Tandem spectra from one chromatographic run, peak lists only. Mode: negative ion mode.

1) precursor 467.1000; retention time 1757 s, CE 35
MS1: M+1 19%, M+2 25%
431.1798	999

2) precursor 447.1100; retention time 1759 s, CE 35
315.2112	999
401.1327	680
178.9800	479
271.1035	407
163.0900	358
177.0435	345
151.9317	322
207.0794	301
403.2975	209
161.0515	187

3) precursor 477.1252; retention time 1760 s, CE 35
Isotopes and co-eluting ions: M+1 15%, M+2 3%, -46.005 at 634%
431.1257	999
182.9803	250
459.1410	235
403.1334	115
220.7490	107
153.0962	102
433.2187	81
454.2133	80
460.2443	61
251.0528	61

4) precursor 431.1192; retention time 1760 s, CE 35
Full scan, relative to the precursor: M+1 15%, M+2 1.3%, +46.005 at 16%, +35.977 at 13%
136.9224	999
299.0646	239
137.9898	135
178.9890	79
293.1435	78
300.2237	61
387.2747	55
311.0468	50
191.0293	49

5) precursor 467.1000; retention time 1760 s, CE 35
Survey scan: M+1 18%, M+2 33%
431.2394	999

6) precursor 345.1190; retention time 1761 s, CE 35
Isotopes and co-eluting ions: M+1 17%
299.0746	999
327.2053	629
183.0782	386
136.9332	186
301.1569	162
281.0521	150
265.0985	141
160.9549	127
197.0121	106
250.0141	94

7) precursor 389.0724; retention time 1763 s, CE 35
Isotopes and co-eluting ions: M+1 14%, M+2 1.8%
190.9390	999
371.0504	293
173.0149	78
146.9377	73
209.1109	55
197.0322	43
128.9193	42

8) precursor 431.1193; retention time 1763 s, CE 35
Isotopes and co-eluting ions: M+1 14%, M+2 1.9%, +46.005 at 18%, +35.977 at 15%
136.9970	999
137.9607	167
299.1133	142
300.1109	131
288.0374	98
293.1730	83
191.1035	82
415.0263	74
178.8316	66
413.2321	52

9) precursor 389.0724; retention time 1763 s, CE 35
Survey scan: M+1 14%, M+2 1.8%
191.0764	999
372.1162	457
192.0576	397
346.2780	194
172.9199	84
371.3716	62
197.1640	54
148.1448	51
146.8562	42
292.2737	41

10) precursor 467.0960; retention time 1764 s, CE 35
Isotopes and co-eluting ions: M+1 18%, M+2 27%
431.2768	999
421.0667	64

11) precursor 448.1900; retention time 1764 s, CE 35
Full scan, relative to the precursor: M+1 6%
402.3524	999
439.2568	981
316.1790	885
315.2057	779
152.0581	605
404.2809	586
430.2227	516
401.3209	503
207.9117	501
391.2491	495

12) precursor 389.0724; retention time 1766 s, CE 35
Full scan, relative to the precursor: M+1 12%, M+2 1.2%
191.0252	999
371.0547	310
146.9394	87
209.0854	73
172.9105	61

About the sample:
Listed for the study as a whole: food metagenome, blank sample
MS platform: LTQ-FT (Thermo Fisher Scientific)
Run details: food: Tofu; organism: food metagenome
Study: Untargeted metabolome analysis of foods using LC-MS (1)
